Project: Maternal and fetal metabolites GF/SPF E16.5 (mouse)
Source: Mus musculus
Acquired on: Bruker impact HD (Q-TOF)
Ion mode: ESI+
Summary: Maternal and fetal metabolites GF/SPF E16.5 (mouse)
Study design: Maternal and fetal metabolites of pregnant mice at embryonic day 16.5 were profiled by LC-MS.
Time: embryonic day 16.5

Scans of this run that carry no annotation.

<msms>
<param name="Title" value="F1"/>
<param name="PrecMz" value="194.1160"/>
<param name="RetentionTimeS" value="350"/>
<x>87.046 131.001 135.001 135.042 147.003 152.002 152.946 157.063 161.025 166.984 169.946 172.971 185.056 194.115</x>
<relInt>13 9 16 41 15 14 14 17 10 10 9 9 12 100</relInt>
</msms>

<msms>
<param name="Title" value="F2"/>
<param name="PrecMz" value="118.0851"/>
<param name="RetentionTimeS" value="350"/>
<x>117.067 117.964 118.055 118.085</x>
<relInt>16 11 11 100</relInt>
</msms>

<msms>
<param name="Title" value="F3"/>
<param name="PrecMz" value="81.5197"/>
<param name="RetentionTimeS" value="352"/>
<x>76.516 79.017 79.524</x>
<relInt>29 100 16</relInt>
</msms>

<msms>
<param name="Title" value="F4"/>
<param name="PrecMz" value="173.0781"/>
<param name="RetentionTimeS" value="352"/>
<x>88.013 90.947 92.900 114.950 116.964 130.994 131.927 132.960 149.945 150.010 155.974 162.000 165.934 173.075</x>
<relInt>7 9 7 12 10 9 32 11 25 7 20 11 10 100</relInt>
</msms>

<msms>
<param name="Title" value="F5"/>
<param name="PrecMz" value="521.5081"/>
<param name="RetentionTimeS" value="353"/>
<x>195.146 250.966 319.917 356.010 362.190 395.479 431.964 489.479 496.172 498.494 498.991 507.495 508.004 511.007</x>
<relInt>14 14 14 12 13 11 12 12 11 100 13 43 13 12</relInt>
</msms>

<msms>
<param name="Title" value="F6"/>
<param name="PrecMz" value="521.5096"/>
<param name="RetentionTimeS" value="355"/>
<x>99.989 112.034 254.038 398.716 463.076 478.911 486.093 495.920 498.494 498.688 498.996 500.493 507.501 512.143</x>
<relInt>13 9 9 10 10 10 10 13 100 9 37 12 26 10</relInt>
</msms>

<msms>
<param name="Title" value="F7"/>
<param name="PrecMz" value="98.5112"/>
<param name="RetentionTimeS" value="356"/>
<x>77.998 78.994 79.019 82.996 87.002 87.083 96.008</x>
<relInt>100 45 52 48 87 37 47</relInt>
</msms>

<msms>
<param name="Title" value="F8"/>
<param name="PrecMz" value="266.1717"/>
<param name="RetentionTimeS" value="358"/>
<x>115.074 120.993 135.003 140.002 141.930 164.998 178.986 185.170 193.023 207.186 208.139 230.939 248.012 266.168</x>
<relInt>10 8 8 7 7 8 5 10 11 5 7 16 11 100</relInt>
</msms>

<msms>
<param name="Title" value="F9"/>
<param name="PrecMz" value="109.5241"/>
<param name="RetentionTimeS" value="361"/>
<x>76.999 77.999 78.998 82.998 86.006 86.989 87.003 90.894 96.010 96.125 97.007 99.947 100.026</x>
<relInt>17 53 17 20 37 22 100 12 19 10 25 49 31</relInt>
</msms>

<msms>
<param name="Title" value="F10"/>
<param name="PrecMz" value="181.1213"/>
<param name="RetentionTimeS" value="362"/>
<x>95.975 97.968 98.976 116.984 117.064 135.110 139.999 141.084 158.014 158.963 163.110 169.089 176.971 181.120</x>
<relInt>6 6 33 14 6 7 21 6 40 9 20 8 7 100</relInt>
</msms>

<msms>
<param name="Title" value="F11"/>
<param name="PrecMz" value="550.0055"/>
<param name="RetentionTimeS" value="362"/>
<x>115.959 133.969 139.994 261.910 356.958 381.108 451.990 507.516 519.495 526.990 527.493 527.990 530.993 531.496</x>
<relInt>33 24 13 12 12 14 14 12 12 100 23 14 13 16</relInt>
</msms>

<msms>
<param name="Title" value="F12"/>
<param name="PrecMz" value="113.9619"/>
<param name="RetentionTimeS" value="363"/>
<x>90.948 100.939 104.014 108.955 113.964</x>
<relInt>10 11 11 10 100</relInt>
</msms>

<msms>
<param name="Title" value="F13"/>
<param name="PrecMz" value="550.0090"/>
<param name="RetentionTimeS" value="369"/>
<x>95.007 133.972 138.092 336.979 519.503 526.506 526.903 526.997 527.496 527.981 531.508 538.503 539.494 545.950</x>
<relInt>15 21 16 20 27 18 19 100 26 30 41 17 23 14</relInt>
</msms>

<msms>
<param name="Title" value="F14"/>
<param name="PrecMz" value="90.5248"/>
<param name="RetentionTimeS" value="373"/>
<x>77.998 79.020 82.994 86.886 87.004 88.022</x>
<relInt>27 47 14 12 100 31</relInt>
</msms>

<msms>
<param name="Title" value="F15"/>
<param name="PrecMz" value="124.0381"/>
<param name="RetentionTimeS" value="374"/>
<x>80.048 83.059 99.948 103.020 113.965 115.020 124.038</x>
<relInt>2 3 5 4 4 2 100</relInt>
</msms>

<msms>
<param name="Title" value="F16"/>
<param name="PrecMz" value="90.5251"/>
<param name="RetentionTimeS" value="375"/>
<x>77.998 79.016 87.003 88.005 88.023 88.999</x>
<relInt>66 36 100 29 41 11</relInt>
</msms>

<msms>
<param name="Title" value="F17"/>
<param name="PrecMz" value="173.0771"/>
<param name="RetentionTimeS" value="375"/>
<x>90.904 108.917 113.961 114.092 130.977 131.930 132.005 133.930 149.000 149.937 150.010 153.068 167.998 173.077</x>
<relInt>10 12 11 9 14 24 11 9 14 25 23 16 11 100</relInt>
</msms>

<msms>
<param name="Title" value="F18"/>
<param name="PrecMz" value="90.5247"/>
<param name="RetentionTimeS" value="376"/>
<x>78.000 79.017 87.004 88.005 88.023</x>
<relInt>34 50 100 11 21</relInt>
</msms>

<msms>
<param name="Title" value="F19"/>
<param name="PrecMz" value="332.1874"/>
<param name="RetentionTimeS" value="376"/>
<x>80.946 126.026 134.999 178.119 203.181 212.117 215.970 224.093 258.122 286.051 297.029 300.028 315.162 332.190</x>
<relInt>9 11 9 10 11 9 11 11 19 10 11 13 10 100</relInt>
</msms>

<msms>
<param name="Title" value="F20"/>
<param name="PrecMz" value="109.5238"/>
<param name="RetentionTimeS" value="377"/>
<x>77.998 86.006 86.890 87.003 90.008 99.012</x>
<relInt>100 17 16 40 12 9</relInt>
</msms>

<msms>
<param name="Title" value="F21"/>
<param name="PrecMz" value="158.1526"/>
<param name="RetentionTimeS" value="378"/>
<x>84.959 98.974 99.979 102.091 115.960 116.979 125.000 126.032 140.002 142.070 142.959 143.003 145.991 158.153</x>
<relInt>8 19 4 9 7 9 4 6 6 4 8 6 5 100</relInt>
</msms>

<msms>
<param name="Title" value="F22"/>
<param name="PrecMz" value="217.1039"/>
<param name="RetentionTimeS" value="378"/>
<x>119.047 133.928 135.925 151.942 153.019 167.930 174.981 176.971 177.026 189.016 192.958 194.977 206.023 217.102</x>
<relInt>6 10 10 6 7 8 6 10 9 6 6 12 7 100</relInt>
</msms>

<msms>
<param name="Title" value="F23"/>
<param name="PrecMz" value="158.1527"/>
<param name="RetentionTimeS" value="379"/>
<x>90.973 97.990 98.976 102.088 115.958 116.982 129.069 131.079 134.998 135.941 140.999 146.962 146.995 158.153</x>
<relInt>11 7 34 11 7 11 5 5 5 10 10 8 4 100</relInt>
</msms>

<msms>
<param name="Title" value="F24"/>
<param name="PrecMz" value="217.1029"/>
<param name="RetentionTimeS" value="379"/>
<x>93.982 152.002 156.985 159.005 171.075 174.942 175.961 176.023 177.905 179.937 187.203 194.087 213.074 217.103</x>
<relInt>11 9 12 11 9 10 10 10 12 10 16 13 10 100</relInt>
</msms>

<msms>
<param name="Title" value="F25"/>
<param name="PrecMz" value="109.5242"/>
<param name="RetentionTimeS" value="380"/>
<x>77.998 82.996 86.007 87.002 97.010 99.951 100.009</x>
<relInt>100 36 41 63 25 22 21</relInt>
</msms>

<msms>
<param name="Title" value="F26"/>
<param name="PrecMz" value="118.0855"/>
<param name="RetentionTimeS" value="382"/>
<x>76.920 108.014 118.086</x>
<relInt>4 5 100</relInt>
</msms>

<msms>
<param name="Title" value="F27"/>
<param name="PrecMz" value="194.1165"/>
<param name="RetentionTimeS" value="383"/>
<x>99.986 131.001 131.083 133.006 135.041 136.046 139.041 139.073 154.042 159.996 161.987 171.960 172.984 194.115</x>
<relInt>6 6 6 9 37 9 6 6 11 10 7 8 16 100</relInt>
</msms>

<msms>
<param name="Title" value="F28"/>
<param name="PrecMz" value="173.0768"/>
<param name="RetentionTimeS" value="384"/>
<x>102.997 122.022 123.038 128.000 130.963 131.931 132.003 132.957 149.944 152.048 152.067 155.973 159.954 173.078</x>
<relInt>12 12 14 14 11 19 16 14 27 15 22 13 12 100</relInt>
</msms>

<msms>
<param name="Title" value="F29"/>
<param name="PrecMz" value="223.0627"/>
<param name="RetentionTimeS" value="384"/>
<x>98.981 111.979 164.088 176.026 178.036 178.061 182.978 185.911 190.999 201.042 205.192 207.033 209.019 210.040</x>
<relInt>18 12 16 13 13 12 18 17 31 13 11 100 17 15</relInt>
</msms>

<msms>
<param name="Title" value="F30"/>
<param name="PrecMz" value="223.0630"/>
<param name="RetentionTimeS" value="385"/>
<x>95.881 114.951 149.133 150.934 161.952 162.969 178.125 195.013 195.109 196.968 207.030 208.031 210.873 223.065</x>
<relInt>13 11 12 12 10 11 18 10 12 10 45 23 11 100</relInt>
</msms>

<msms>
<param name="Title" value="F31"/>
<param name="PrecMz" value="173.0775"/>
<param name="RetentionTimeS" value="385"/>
<x>90.903 91.903 100.989 107.949 128.988 131.927 132.928 132.953 141.033 149.937 150.017 153.957 156.976 173.076</x>
<relInt>11 8 11 9 8 43 11 11 10 11 10 9 9 100</relInt>
</msms>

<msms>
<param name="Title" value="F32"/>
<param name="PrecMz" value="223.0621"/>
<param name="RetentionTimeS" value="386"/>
<x>98.981 121.037 139.998 141.961 149.022 151.971 155.977 158.969 182.950 191.007 193.084 207.030 209.011 223.063</x>
<relInt>22 20 19 17 32 19 19 29 17 25 18 18 52 100</relInt>
</msms>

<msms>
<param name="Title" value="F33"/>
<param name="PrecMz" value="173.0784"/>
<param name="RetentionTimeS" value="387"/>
<x>125.989 131.925 131.948 131.998 132.933 132.956 133.004 137.962 149.938 149.954 150.939 167.955 173.078</x>
<relInt>5 24 9 5 8 8 10 11 8 9 9 8 100</relInt>
</msms>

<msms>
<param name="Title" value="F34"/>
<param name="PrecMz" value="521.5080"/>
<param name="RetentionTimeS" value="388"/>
<x>252.856 333.953 336.978 352.850 362.234 375.724 382.987 464.964 465.948 495.534 498.488 507.497 508.492 510.011</x>
<relInt>12 11 11 11 12 13 10 11 14 15 100 28 11 24</relInt>
</msms>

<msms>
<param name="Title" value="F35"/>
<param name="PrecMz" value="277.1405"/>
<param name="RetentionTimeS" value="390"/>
<x>99.985 131.000 149.024 194.986 201.047 203.081 209.049 211.979 219.093 229.998 233.998 234.957 236.002 277.139</x>
<relInt>9 8 11 11 18 8 10 9 10 9 8 9 17 100</relInt>
</msms>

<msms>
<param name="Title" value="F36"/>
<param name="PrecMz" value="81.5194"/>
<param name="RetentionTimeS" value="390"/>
<x>76.515 77.504 79.017</x>
<relInt>5 7 100</relInt>
</msms>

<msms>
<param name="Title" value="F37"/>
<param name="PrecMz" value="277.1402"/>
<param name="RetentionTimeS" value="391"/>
<x>98.972 140.998 158.012 170.119 174.979 187.179 201.045 219.032 232.961 234.051 253.011 253.062 261.044 277.140</x>
<relInt>10 18 11 9 18 11 21 14 14 17 9 9 12 100</relInt>
</msms>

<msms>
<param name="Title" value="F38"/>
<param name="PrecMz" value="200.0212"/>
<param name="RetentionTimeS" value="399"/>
<x>98.973 116.985 133.975 151.034 158.997 162.995 174.973 176.020 176.987 177.070 177.956 186.062 194.034 195.013</x>
<relInt>100 39 16 15 21 18 20 16 23 19 17 17 15 24</relInt>
</msms>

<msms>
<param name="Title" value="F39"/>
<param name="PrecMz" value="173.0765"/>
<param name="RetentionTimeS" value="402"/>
<x>108.985 110.097 112.947 131.930 132.001 132.891 140.997 144.036 149.036 149.938 154.979 167.110 170.987 173.077</x>
<relInt>11 10 14 25 18 10 10 9 9 20 11 12 12 100</relInt>
</msms>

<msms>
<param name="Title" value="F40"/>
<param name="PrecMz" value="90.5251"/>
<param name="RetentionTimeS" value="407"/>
<x>77.997 79.018 87.004 88.022</x>
<relInt>38 24 100 15</relInt>
</msms>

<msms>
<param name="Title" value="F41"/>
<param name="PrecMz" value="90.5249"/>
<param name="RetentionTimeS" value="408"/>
<x>77.999 87.003 88.003 88.026</x>
<relInt>47 100 26 36</relInt>
</msms>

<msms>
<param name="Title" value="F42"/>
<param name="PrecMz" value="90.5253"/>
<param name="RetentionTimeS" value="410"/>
<x>77.998 78.996 79.017 82.996 87.004</x>
<relInt>55 5 15 7 100</relInt>
</msms>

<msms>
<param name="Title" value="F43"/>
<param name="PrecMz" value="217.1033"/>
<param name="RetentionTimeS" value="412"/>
<x>80.948 98.976 115.957 116.983 132.956 139.999 140.994 167.003 172.968 174.953 177.012 177.049 177.974 217.104</x>
<relInt>6 6 6 8 9 11 6 8 8 14 8 7 7 100</relInt>
</msms>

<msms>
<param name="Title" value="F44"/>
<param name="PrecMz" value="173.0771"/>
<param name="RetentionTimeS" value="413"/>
<x>90.902 105.011 114.088 130.941 131.030 131.928 131.999 132.930 133.967 138.969 139.033 161.076 168.024 173.077</x>
<relInt>31 13 12 11 15 16 11 12 15 14 18 14 12 100</relInt>
</msms>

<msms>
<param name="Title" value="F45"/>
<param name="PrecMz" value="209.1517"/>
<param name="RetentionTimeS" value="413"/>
<x>84.960 85.043 118.050 125.986 131.002 135.966 141.998 176.912 178.067 179.104 185.083 186.928 198.016 209.154</x>
<relInt>10 9 8 18 8 11 8 14 11 10 10 9 10 100</relInt>
</msms>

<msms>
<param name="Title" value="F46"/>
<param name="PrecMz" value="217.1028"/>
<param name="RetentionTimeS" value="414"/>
<x>115.956 129.071 133.928 135.926 138.018 151.930 156.986 158.014 158.990 172.084 176.955 181.158 200.147 217.103</x>
<relInt>7 10 19 7 9 6 7 8 6 8 11 7 8 100</relInt>
</msms>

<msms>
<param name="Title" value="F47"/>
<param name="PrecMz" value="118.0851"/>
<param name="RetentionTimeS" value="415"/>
<x>103.015 112.956 118.084</x>
<relInt>7 8 100</relInt>
</msms>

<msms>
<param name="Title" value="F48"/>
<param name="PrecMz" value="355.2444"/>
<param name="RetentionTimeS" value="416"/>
<x>150.984 164.968 175.129 179.081 188.005 219.066 235.169 251.108 277.175 287.851 300.200 319.844 337.239 355.242</x>
<relInt>9 11 10 12 9 16 10 9 19 9 9 10 10 100</relInt>
</msms>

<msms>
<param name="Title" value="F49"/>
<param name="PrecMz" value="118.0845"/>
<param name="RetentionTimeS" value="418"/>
<x>76.038 91.054 98.973 118.085</x>
<relInt>5 4 5 100</relInt>
</msms>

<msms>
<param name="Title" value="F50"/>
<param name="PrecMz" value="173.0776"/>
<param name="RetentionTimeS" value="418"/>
<x>130.060 130.997 131.930 132.003 138.959 141.077 149.940 155.098 155.974 159.050 161.989 167.013 170.002 173.076</x>
<relInt>12 14 33 53 13 21 55 14 16 14 16 15 14 100</relInt>
</msms>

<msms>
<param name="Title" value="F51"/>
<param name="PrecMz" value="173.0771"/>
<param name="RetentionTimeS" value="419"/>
<x>108.018 117.070 121.004 130.933 131.058 131.928 132.002 132.955 133.925 149.916 150.010 151.012 154.084 173.076</x>
<relInt>9 5 5 7 9 51 25 6 4 7 5 6 7 100</relInt>
</msms>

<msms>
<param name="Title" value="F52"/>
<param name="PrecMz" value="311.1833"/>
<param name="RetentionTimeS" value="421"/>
<x>125.062 127.070 131.000 164.120 181.120 209.114 217.051 218.850 237.111 255.122 255.996 277.134 293.174 311.183</x>
<relInt>16 14 14 13 24 68 11 11 100 77 11 12 14 55</relInt>
</msms>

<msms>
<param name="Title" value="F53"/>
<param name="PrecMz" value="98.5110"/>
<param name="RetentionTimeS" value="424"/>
<x>82.995 87.002 96.008 97.011</x>
<relInt>61 54 100 54</relInt>
</msms>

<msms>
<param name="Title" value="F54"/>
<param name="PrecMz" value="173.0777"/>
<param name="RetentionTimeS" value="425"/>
<x>84.959 98.974 99.042 123.078 126.101 130.058 131.928 133.929 141.072 150.938 154.975 170.030 170.981 173.077</x>
<relInt>7 6 8 6 10 6 17 8 6 8 7 10 7 100</relInt>
</msms>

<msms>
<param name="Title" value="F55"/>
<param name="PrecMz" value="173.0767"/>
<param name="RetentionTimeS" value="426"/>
<x>84.959 121.004 126.965 131.014 131.929 132.000 132.890 132.929 148.994 149.941 150.014 150.997 171.011 173.075</x>
<relInt>11 24 11 16 34 12 10 11 24 14 10 13 14 100</relInt>
</msms>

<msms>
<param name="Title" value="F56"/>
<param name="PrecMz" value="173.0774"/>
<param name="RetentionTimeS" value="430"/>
<x>122.021 129.027 129.066 129.989 131.928 131.948 132.003 133.926 145.031 149.939 154.029 154.969 170.113 173.078</x>
<relInt>9 9 9 11 8 14 8 23 7 24 8 10 11 100</relInt>
</msms>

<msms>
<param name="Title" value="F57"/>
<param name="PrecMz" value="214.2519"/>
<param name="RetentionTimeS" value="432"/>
<x>131.925 140.003 143.056 149.939 150.966 153.013 172.950 173.962 186.029 191.973 195.078 197.110 209.983 214.255</x>
<relInt>14 11 11 9 16 11 12 30 16 41 11 11 11 100</relInt>
</msms>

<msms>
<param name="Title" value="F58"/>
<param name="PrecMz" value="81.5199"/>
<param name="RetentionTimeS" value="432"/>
<x>79.017</x>
<relInt>100</relInt>
</msms>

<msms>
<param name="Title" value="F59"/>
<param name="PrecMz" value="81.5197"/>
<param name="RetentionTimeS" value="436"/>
<x>76.516 79.018</x>
<relInt>13 100</relInt>
</msms>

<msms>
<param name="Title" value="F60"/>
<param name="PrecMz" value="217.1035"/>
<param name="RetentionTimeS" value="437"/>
<x>98.962 116.987 140.000 146.957 150.017 152.892 152.960 153.938 158.993 166.074 174.950 189.024 195.004 217.104</x>
<relInt>14 8 7 11 11 7 8 9 9 10 25 10 8 100</relInt>
</msms>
